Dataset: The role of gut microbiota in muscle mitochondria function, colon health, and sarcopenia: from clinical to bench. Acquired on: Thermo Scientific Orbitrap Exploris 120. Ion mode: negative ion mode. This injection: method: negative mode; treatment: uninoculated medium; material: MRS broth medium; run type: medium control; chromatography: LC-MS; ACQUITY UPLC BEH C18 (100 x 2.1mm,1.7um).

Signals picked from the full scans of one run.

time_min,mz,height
4.04,417.2,2.8e5
4.04,440.1,2.6e5
4.04,721.3,2.6e5
4.04,790.4,2.4e5
4.04,394.7,1.8e5
4.04,708.3,1.8e5
4.04,279.1,1.6e5
4.04,339.0,1.5e5
4.04,721.8,1.4e5
4.04,580.8,1.4e5
4.04,531.7,1.4e5
4.04,697.3,1.2e5
4.04,759.4,1.2e5
4.04,327.2,1.1e5
4.04,528.2,8.4e4
4.04,297.2,7.6e4
4.04,661.3,5.4e4
4.05,260.1,1.7e6
4.05,315.1,1.2e6
4.05,244.1,9.6e5
4.05,713.8,8.9e5
4.05,649.8,8.6e5
4.05,444.2,7.9e5
4.05,714.3,6.8e5
4.05,689.3,6.2e5
4.05,626.3,5.3e5
4.05,774.3,4.2e5
4.05,352.1,4.1e5
4.05,521.2,3.9e5
4.05,710.8,3.7e5
4.05,852.4,2.4e5
4.05,424.7,2.4e5
4.05,711.3,2.2e5
4.05,564.2,2.1e5
4.05,707.8,2.0e5
4.05,780.3,1.9e5
4.05,503.2,1.9e5
4.05,273.1,1.8e5
4.05,425.2,1.4e5
4.05,369.0,1.4e5
4.05,729.9,1.3e5
4.05,386.7,1.3e5
4.05,746.3,1.2e5
4.05,471.2,1.1e5
4.05,162.0,1.1e5
4.05,412.2,7.1e4
4.05,127.1,7.0e4
4.05,525.2,7.0e4
4.05,850.4,5.1e4
4.05,773.3,5.1e4
4.05,138.0,4.7e4
4.06,428.2,1.0e6
4.06,257.1,9.5e5
4.06,357.1,8.8e5
4.06,388.2,8.4e5
4.06,300.1,6.2e5
4.06,754.3,5.8e5
4.06,242.1,5.7e5
4.06,229.1,5.7e5
4.06,171.0,4.4e5
4.06,477.2,4.4e5
4.06,186.0,4.3e5
4.06,728.3,3.6e5
4.06,559.2,3.4e5
4.06,360.1,3.0e5
4.06,904.4,2.8e5
4.06,399.1,2.8e5
4.06,303.1,2.4e5
4.06,306.1,2.1e5
4.06,906.4,1.7e5
4.06,398.1,1.5e5
4.06,582.3,1.2e5
4.06,811.4,1.1e5
4.06,734.3,8.2e4
4.06,697.8,7.5e4
4.06,321.1,5.7e4
4.07,643.2,9.6e5
4.07,185.1,6.3e5
4.07,416.1,6.0e5
4.07,286.1,4.7e5
4.07,284.1,3.3e5
4.07,565.2,3.3e5
4.07,781.4,3.2e5
4.07,835.4,3.2e5
4.07,225.1,2.9e5
4.07,565.7,2.8e5
4.07,475.2,2.7e5
4.07,648.3,2.5e5
4.07,330.1,2.3e5
4.07,215.1,2.2e5
4.07,413.1,2.1e5
4.07,739.8,1.9e5
4.07,1147.5,1.5e5
4.07,874.4,1.4e5
4.07,753.3,1.4e5
4.07,481.1,1.3e5
4.07,184.1,1.3e5
4.07,534.3,1.1e5
4.07,604.2,1.0e5
4.07,878.3,8.5e4
4.07,704.3,8.1e4
4.07,547.2,7.6e4
4.07,702.8,6.3e4
4.07,561.2,5.9e4
4.07,863.9,4.6e4
4.08,347.1,1.7e6
4.08,188.0,8.8e5
4.08,373.1,6.1e5
4.08,414.1,5.7e5
4.08,461.2,4.1e5
4.08,602.2,3.2e5
4.08,526.3,2.6e5
4.08,738.4,2.5e5
4.08,670.8,2.2e5
4.08,502.2,2.0e5
4.08,669.3,2.0e5
4.08,144.1,1.8e5
4.08,632.3,1.7e5
4.08,329.1,1.6e5
4.08,920.4,1.2e5
4.08,470.1,1.1e5
4.08,605.2,1.0e5
4.08,575.2,8.5e4
4.08,397.1,8.3e4
4.08,407.7,4.6e4
4.09,676.3,5.9e5
4.09,421.0,4.8e5
4.09,651.3,3.7e5
4.09,420.7,3.7e5
4.09,438.1,3.3e5
4.09,533.2,1.5e5
4.09,438.6,1.3e5
4.09,842.4,1.0e5
4.09,593.7,9.6e4
4.09,533.8,9.2e4
4.09,870.4,8.8e4
4.09,736.3,4.8e4
4.11,630.3,4.9e5
4.11,573.2,4.1e5
4.11,314.6,2.6e5
4.11,313.1,2.2e5
4.11,252.9,2.1e5
4.11,210.1,1.8e5
4.11,501.2,1.7e5
4.11,469.6,1.2e5
4.11,749.3,8.8e4
4.11,86.0,6.1e4
4.12,174.9,1.1e6
4.12,216.9,9.8e5
4.12,255.2,4.8e5
4.12,324.0,4.2e5
4.12,256.1,3.4e5
4.12,796.3,3.2e5
4.12,462.2,2.8e5
4.12,800.3,2.4e5
4.12,771.8,2.3e5
4.12,772.3,1.9e5
4.12,716.4,1.5e5
4.12,830.4,1.3e5
4.12,397.7,1.3e5
4.12,451.7,1.2e5
4.12,715.9,9.8e4
4.12,653.3,9.6e4
4.12,816.4,8.4e4
4.12,297.2,8.2e4
4.12,584.3,5.2e4
4.12,109.0,4.8e4
4.13,598.3,4.0e5
4.13,566.3,3.5e5
4.13,371.2,3.0e5
4.13,515.2,2.9e5
4.13,722.4,2.9e5
4.13,670.2,2.4e5
4.13,762.4,2.3e5
4.13,722.9,2.2e5
4.13,654.2,2.0e5
4.13,303.0,1.8e5
4.13,718.8,1.3e5
4.13,613.3,1.1e5
4.13,792.3,8.9e4
4.13,686.3,8.9e4
4.13,469.2,8.5e4
4.13,778.9,8.3e4
4.13,583.2,5.8e4
4.14,477.1,1.4e6
4.14,347.1,1.3e6
4.14,556.2,8.0e5
4.14,694.3,6.8e5
4.14,392.1,4.8e5
4.14,207.0,3.4e5
4.14,507.2,2.9e5
4.14,439.1,2.6e5
4.14,718.3,2.5e5
4.14,429.1,2.2e5
4.14,269.0,2.1e5
4.14,392.2,2.1e5
4.14,455.7,2.0e5
4.14,420.2,2.0e5
4.14,384.2,2.0e5
4.14,705.8,1.6e5
